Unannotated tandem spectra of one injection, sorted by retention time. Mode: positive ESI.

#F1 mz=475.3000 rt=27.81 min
strong (>30%): 363.196 363.170 362.194 307.107
medium (5-30%): 419.225 251.045 306.130 419.268 361.189 418.256
weak (<5%): 305.128

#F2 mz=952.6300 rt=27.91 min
strong (>30%): 767.428 711.330 710.374 766.435
medium (5-30%): 749.434 655.294 654.326 823.451 765.609 709.474 748.526 692.403 822.575 861.643

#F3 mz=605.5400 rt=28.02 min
strong (>30%): 265.212 267.225
medium (5-30%): 321.233 247.181 531.515 549.372 587.441 342.269 266.189 293.298 341.342 343.272 588.379 151.155

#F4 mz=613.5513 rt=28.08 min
strong (>30%): 269.186 327.249 595.413 203.119 557.343
medium (5-30%): 287.163 309.249 596.270 271.192 381.301 199.094 253.175 171.034 291.173

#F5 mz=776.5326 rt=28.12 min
strong (>30%): 577.547 591.556 758.594
medium (5-30%): 184.019

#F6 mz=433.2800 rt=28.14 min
strong (>30%): 377.184 433.279 397.294 363.182
medium (5-30%): 415.254 320.925 398.252 322.884 416.284
weak (<5%): 351.259 364.185

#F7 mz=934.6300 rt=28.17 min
strong (>30%): 749.371
medium (5-30%): 693.295 731.426 805.488 899.585 787.479 843.537 861.508 527.287 674.570 637.265
weak (<5%): 804.848 675.375 583.428

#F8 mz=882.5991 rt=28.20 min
strong (>30%): 864.502 622.581 795.505
medium (5-30%): 544.284 865.345 572.358 846.664 627.538 184.006 784.602 822.747 683.547 283.006 623.626

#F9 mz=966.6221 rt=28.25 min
strong (>30%): 725.277 781.351 669.271
medium (5-30%): 613.181 763.446 837.439 948.580 819.552 707.353
weak (<5%): 949.730 893.606 543.404

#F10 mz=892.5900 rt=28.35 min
strong (>30%): 763.380 707.306 819.477 745.440 557.240
medium (5-30%): 501.190 801.529 651.289 689.370 857.584 539.275 874.643 483.186 875.561

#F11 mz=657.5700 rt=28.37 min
strong (>30%): 372.296 342.320 371.306 640.475 341.301 639.542 373.303
medium (5-30%): 204.130 203.144 601.530 215.158 343.325 298.261 315.270

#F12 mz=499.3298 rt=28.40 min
strong (>30%): 443.268
medium (5-30%): 387.206
weak (<5%): 156.141 320.977 114.919 222.741 338.798 192.008

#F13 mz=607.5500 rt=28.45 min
strong (>30%): 607.547 589.469
medium (5-30%): 266.220 265.211 267.224 268.226 551.359 322.250 532.538 184.045 321.235 248.208 247.209 533.500

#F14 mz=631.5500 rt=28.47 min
strong (>30%): 342.281 341.281 343.295
medium (5-30%): 614.370 293.257 346.251 613.407 265.195 345.250 272.280 271.183 557.531 349.301 347.274

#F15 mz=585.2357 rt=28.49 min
strong (>30%): 568.146
medium (5-30%): 211.125 339.978

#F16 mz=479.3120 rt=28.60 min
strong (>30%): 423.227 293.131
medium (5-30%): 461.242 237.081 424.231

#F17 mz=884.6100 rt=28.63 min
strong (>30%): 866.621
medium (5-30%): 624.504 282.986 867.703 625.611 848.506 856.599 627.663 184.023 603.586 605.684 855.660 508.388 671.604

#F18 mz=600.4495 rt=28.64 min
strong (>30%): 313.231 544.368 314.231 582.266
medium (5-30%): 583.371 543.350 270.224 269.241 263.073 488.297
weak (<5%): 343.240 564.488 499.329 316.323

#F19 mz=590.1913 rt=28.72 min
strong (>30%): 573.403
medium (5-30%): 572.489 571.474 534.382 449.378 530.412 298.250
weak (<5%): 533.375 531.396 520.230 442.329 555.452 303.144 447.427

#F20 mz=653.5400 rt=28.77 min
strong (>30%): 341.242 369.235 597.270 635.439 367.284
medium (5-30%): 636.375 267.273 342.266 185.052 201.079 295.179 171.036 213.075 313.173

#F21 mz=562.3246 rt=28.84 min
strong (>30%): 506.308 516.357 328.146 544.433 252.107
medium (5-30%): 311.149 206.115 255.071 503.438 545.500 224.133 316.386 329.129 234.076

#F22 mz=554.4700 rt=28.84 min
strong (>30%): 554.465
medium (5-30%): 536.455 299.312
weak (<5%): 327.803 255.021 94.014 425.926

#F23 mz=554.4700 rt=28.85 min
strong (>30%): 554.465 536.480
medium (5-30%): 498.394 535.485 299.280
weak (<5%): 298.287 300.267 537.421 332.273 413.288 344.201

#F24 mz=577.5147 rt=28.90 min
strong (>30%): 577.521 265.198
medium (5-30%): 239.160 321.255 503.493 247.184 559.458
weak (<5%): 521.342 237.189 149.046 135.102 151.055 341.299 123.039

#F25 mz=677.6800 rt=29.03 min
strong (>30%): 339.300 340.295 338.321
medium (5-30%): 183.996 621.357 660.418
weak (<5%): 659.437 617.437 321.343 322.355 603.465

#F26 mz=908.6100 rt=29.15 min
strong (>30%): 648.535 890.595 650.674 891.675 283.045
medium (5-30%): 255.251 873.433 286.994 227.286 647.545 761.544 626.584 852.636 649.670

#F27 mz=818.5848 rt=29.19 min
strong (>30%): 800.607 784.637
medium (5-30%): 633.597 184.004
weak (<5%): 676.578 801.558

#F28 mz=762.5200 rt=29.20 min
strong (>30%): 577.528
medium (5-30%): 744.603 183.994
weak (<5%): 578.132

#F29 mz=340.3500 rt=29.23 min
strong (>30%): 322.324 304.332
medium (5-30%): 323.314 305.313
weak (<5%): 255.249 269.263 283.299 241.237

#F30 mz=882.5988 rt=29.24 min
strong (>30%): 864.626 622.487 865.592 795.540
medium (5-30%): 544.351 847.531 683.633 627.579 184.046 846.543 572.418 282.960 822.584 621.533

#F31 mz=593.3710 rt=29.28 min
strong (>30%): 537.341 575.474 547.476 298.291
medium (5-30%): 585.030 574.559 519.234 536.367 299.264 576.376 557.453 459.292 481.222 265.229

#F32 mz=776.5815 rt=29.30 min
strong (>30%): 758.599 591.559 184.009 577.543

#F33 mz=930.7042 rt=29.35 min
strong (>30%): 912.689 287.000 670.578
medium (5-30%): 913.712 895.638 874.645 669.674 299.005 894.524 884.541 659.533 875.711 534.354 656.538

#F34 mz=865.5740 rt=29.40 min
strong (>30%): 680.602 847.607 654.671
medium (5-30%): 605.685 848.605 666.704 491.551 764.634 509.266 829.732 505.413 805.791 679.512 767.692

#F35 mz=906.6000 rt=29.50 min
strong (>30%): 888.596 889.665 646.632
medium (5-30%): 871.933 647.455 606.903 868.606 650.494 847.506 821.596 622.395 856.144 612.237 645.460

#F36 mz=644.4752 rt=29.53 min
strong (>30%): 132.048 627.424 626.507
medium (5-30%): 341.288 359.291 285.232 609.544 588.317 360.366 267.184 342.354 585.392 608.742 303.305

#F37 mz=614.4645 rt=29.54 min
strong (>30%): 597.364 614.458 596.471 328.208
medium (5-30%): 558.433 327.226 481.255 275.122 579.414 595.725 513.444 270.287 527.278 415.255

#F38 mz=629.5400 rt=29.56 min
strong (>30%): 341.281 342.271
medium (5-30%): 345.250 343.277 271.177
weak (<5%): 289.183 267.236 611.463

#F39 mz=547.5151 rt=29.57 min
strong (>30%): 210.155 530.521 227.173
weak (<5%): 529.512 512.485

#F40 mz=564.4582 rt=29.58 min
strong (>30%): 270.233
medium (5-30%): 546.448 508.403 265.109 270.844
weak (<5%): 316.308

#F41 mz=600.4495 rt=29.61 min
strong (>30%): 313.235 314.306 582.323
medium (5-30%): 544.344 513.314 583.432 270.283 271.329 311.361 269.202 591.314
weak (<5%): 263.182 298.301 316.278

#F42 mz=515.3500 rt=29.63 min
strong (>30%): 458.333 459.263
medium (5-30%): 457.350
weak (<5%): 459.948

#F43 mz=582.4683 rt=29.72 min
strong (>30%): 582.476 372.299
medium (5-30%): 298.284 373.312 564.486 316.299
weak (<5%): 526.330 565.495 299.270 354.354 456.357 527.299 342.285 311.091

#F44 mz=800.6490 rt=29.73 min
strong (>30%): 782.609 184.034
medium (5-30%): 580.423 615.565 601.552 628.571 620.462 464.363 764.610 783.602 766.675 194.952 606.551 482.408

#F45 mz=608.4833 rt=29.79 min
strong (>30%): 298.263 608.489
medium (5-30%): 590.471 299.279 337.147
weak (<5%): 591.468 552.365 371.007

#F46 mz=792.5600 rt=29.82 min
strong (>30%): 607.552
medium (5-30%): 774.558 606.567 605.542 183.983 758.560
weak (<5%): 651.495

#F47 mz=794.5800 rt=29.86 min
strong (>30%): 184.019 776.578 609.594 523.496 653.573 549.511
medium (5-30%): 607.619 521.427 408.272 777.632 608.609 495.524 390.266 459.276

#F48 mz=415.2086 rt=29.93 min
strong (>30%): 119.056 270.240 171.085
medium (5-30%): 295.081 271.237 126.984 277.068 397.266 133.002
weak (<5%): 172.060 279.065

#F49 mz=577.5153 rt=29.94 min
strong (>30%): 577.520 265.197
medium (5-30%): 239.144 321.232 247.199 503.468 559.468
weak (<5%): 521.357 237.183 135.039 341.287 149.046 165.112 123.052

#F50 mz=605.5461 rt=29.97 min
strong (>30%): 605.554 265.191
medium (5-30%): 341.254 267.206 321.234 247.182 531.500
weak (<5%): 549.376 249.173 135.069 151.052 137.047 149.075 165.153

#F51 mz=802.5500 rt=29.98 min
strong (>30%): 184.072
medium (5-30%): 219.173 220.176 185.076
weak (<5%): 124.999

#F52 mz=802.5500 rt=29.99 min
strong (>30%): 603.564 219.123 785.519 220.129 784.641
medium (5-30%): 617.545 184.019 729.471 203.089
weak (<5%): 604.226 783.743

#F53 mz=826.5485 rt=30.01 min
strong (>30%): 184.072
medium (5-30%): 341.303 627.531 102.054
weak (<5%): 95.085 203.178 119.085 185.076 109.101

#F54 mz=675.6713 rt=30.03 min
strong (>30%): 184.072
medium (5-30%): 163.111 201.126 185.075 541.260 404.382 357.076
weak (<5%): 316.095 213.832 202.955 380.726 545.867 230.971 470.306

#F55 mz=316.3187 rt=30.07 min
strong (>30%): 316.315
medium (5-30%): 270.233 298.287
weak (<5%): 106.059 260.246 297.326 287.303 299.275 175.153

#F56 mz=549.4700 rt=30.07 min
strong (>30%): 549.467
medium (5-30%): 270.277 271.281 219.173 220.176
weak (<5%): 305.209 306.212 493.405 254.283 288.287

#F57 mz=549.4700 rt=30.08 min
strong (>30%): 270.237 271.235 493.338
medium (5-30%): 219.117 220.125 306.174 531.460 305.180
weak (<5%): 492.462

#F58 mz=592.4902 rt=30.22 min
strong (>30%): 298.290 574.505
medium (5-30%): 321.173 575.486 299.288
weak (<5%): 536.329 265.186

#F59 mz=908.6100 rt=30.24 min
strong (>30%): 648.520 890.642
medium (5-30%): 650.582 891.728 282.972 647.594 626.533 879.569 873.610 287.055 848.585 852.581 652.388 284.059

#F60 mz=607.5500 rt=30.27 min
strong (>30%): 298.288 551.350
medium (5-30%): 590.512 265.215 266.226 589.483 267.198 268.245 342.305 337.190 547.471 532.536
weak (<5%): 322.256 321.214

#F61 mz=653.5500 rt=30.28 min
strong (>30%): 541.246
medium (5-30%): 597.309 485.184 653.546 95.085
weak (<5%): 119.085 109.100 131.085 91.054

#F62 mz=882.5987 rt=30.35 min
strong (>30%): 622.494 882.602 864.690 795.494
medium (5-30%): 865.510 623.444 683.627 283.042 621.643 864.027 796.588 836.567 822.553 697.135

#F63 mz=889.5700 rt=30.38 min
strong (>30%): 283.017 184.072 284.020
medium (5-30%): 285.021 607.552 505.228 255.229 407.253 606.549 236.027 256.235
weak (<5%): 121.100 535.247 244.977

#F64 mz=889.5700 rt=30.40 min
strong (>30%): 629.558 871.638 505.240
medium (5-30%): 282.956 628.557 607.533 627.596 872.653 284.923 255.202 853.846 704.765 284.032 860.692

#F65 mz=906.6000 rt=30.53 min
strong (>30%): 888.671 646.558 819.550
medium (5-30%): 889.671 847.568 442.099 710.537 821.676 739.673 859.581 808.483 498.474 645.491 683.523

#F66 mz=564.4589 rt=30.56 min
strong (>30%): 270.280 508.448
medium (5-30%): 546.480 265.140 528.383 254.276
weak (<5%): 321.211

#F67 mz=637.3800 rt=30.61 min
strong (>30%): 581.314 184.072 525.252 141.069
medium (5-30%): 637.374 179.084 185.076 469.189

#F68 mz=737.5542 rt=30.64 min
strong (>30%): 184.029 719.464 681.465 720.411 263.231
medium (5-30%): 185.056 475.339 639.521 691.455 552.607 497.313 702.521 596.534 729.026

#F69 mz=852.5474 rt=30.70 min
strong (>30%): 653.576 184.033
medium (5-30%): 834.625 667.665
weak (<5%): 578.542 652.600 579.555

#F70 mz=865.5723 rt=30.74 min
strong (>30%): 184.072 289.084
medium (5-30%): 185.076 207.997 716.710 219.002 633.486
weak (<5%): 352.872 204.779 277.083 317.326 128.010 140.966

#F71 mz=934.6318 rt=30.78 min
strong (>30%): 749.353 674.545 805.422
medium (5-30%): 693.435 731.394 916.660 899.664 283.065 652.531 673.565 787.545 286.893 583.316 917.750

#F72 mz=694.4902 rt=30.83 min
strong (>30%): 184.072
medium (5-30%): 495.260 551.326 185.075 607.389 298.309
weak (<5%): 311.295 208.937 111.025 149.935

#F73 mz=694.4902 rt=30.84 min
strong (>30%): 607.396
medium (5-30%): 638.384 676.464 184.019 677.493
weak (<5%): 514.491 337.300

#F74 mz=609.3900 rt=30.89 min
strong (>30%): 298.308
medium (5-30%): 299.312 497.269 337.199 590.473
weak (<5%): 237.110 496.266 281.136 591.478 553.333

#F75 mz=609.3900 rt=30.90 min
strong (>30%): 553.335
medium (5-30%): 552.387 298.280 497.295
weak (<5%): 554.093 299.286 591.500 496.301 590.521

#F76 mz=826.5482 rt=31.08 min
strong (>30%): 184.072
medium (5-30%): 341.302 627.530 132.137 222.012
weak (<5%): 102.054 185.076 95.085 119.085 203.178

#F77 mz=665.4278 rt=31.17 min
strong (>30%): 647.425 609.369
medium (5-30%): 591.398
weak (<5%): 443.259 648.115 499.332 553.321

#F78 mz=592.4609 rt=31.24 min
strong (>30%): 104.106
medium (5-30%): 298.309 184.073 125.000
weak (<5%): 172.908 152.193 537.705 128.950 195.940 294.246 223.814

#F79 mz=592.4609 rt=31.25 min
strong (>30%): 298.272 574.478
medium (5-30%): 321.186 536.338
weak (<5%): 575.454 382.262 265.247 184.032 299.172

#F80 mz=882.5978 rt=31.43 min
strong (>30%): 622.531 864.601 795.527
medium (5-30%): 683.631 283.062 865.726 623.534 600.576 697.571 621.536 856.510 846.629 184.081 847.621

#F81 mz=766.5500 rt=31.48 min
strong (>30%): 183.990 625.522 748.548
medium (5-30%): 403.258 749.516 406.240 364.232 185.003 706.582 185.992 377.240 707.577 581.648 668.435

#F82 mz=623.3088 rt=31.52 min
strong (>30%): 567.341
medium (5-30%): 606.192 267.234 511.285 321.999
weak (<5%): 568.056

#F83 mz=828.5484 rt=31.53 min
strong (>30%): 184.000 629.588
medium (5-30%): 810.628 643.562 628.579
weak (<5%): 627.569 809.601

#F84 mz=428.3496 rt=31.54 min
strong (>30%): 355.020 299.154
medium (5-30%): 410.445 411.307 243.061 288.277 311.382 318.917
weak (<5%): 409.431 341.131 309.288 270.210 316.379

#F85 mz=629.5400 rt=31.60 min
strong (>30%): 341.269 342.269
medium (5-30%): 343.275 345.242 271.186 611.467 289.207 267.224
weak (<5%): 573.393 555.491 327.218 203.096 612.447

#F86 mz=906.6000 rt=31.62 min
strong (>30%): 888.591 646.598 821.581
medium (5-30%): 846.669 889.602 645.553 871.628 870.584 819.593 863.405 876.600 844.564 577.569 763.531

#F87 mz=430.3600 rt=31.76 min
strong (>30%): 311.279 357.229 356.418 301.120
medium (5-30%): 300.188 413.262 412.403 430.361 299.338 320.878 341.999 298.262 244.139
weak (<5%): 318.850

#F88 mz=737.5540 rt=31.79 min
strong (>30%): 183.992 719.496
medium (5-30%): 596.546 497.418 720.516 263.171 184.985 681.534 639.442 496.419 601.537 475.310 552.710 702.798

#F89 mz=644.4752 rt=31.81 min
strong (>30%): 626.534 627.461 588.377 609.445
medium (5-30%): 132.035 341.353 589.418 625.705 614.601 359.290 635.500 582.579 584.498 598.475

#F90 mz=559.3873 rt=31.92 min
strong (>30%): 503.335
medium (5-30%): 459.276 403.207
weak (<5%): 447.257 297.098 541.372 221.059 347.127

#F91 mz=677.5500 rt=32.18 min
strong (>30%): 184.014 185.010
medium (5-30%): 659.531 186.009
weak (<5%): 621.361 660.490

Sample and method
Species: Homo sapiens
Instrument: LTQ Orbitrap Velos
Preparation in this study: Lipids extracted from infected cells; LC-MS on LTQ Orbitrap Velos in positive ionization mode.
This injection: dose: MOI 5; strain: 2B4; time: 0 h post-infection; method: lipidomics, positive ionization, LTQ Orbitrap Velos; material: cells; treatment: icSARS-CoV infection
Study: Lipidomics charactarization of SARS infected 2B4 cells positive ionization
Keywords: proteomics
Repository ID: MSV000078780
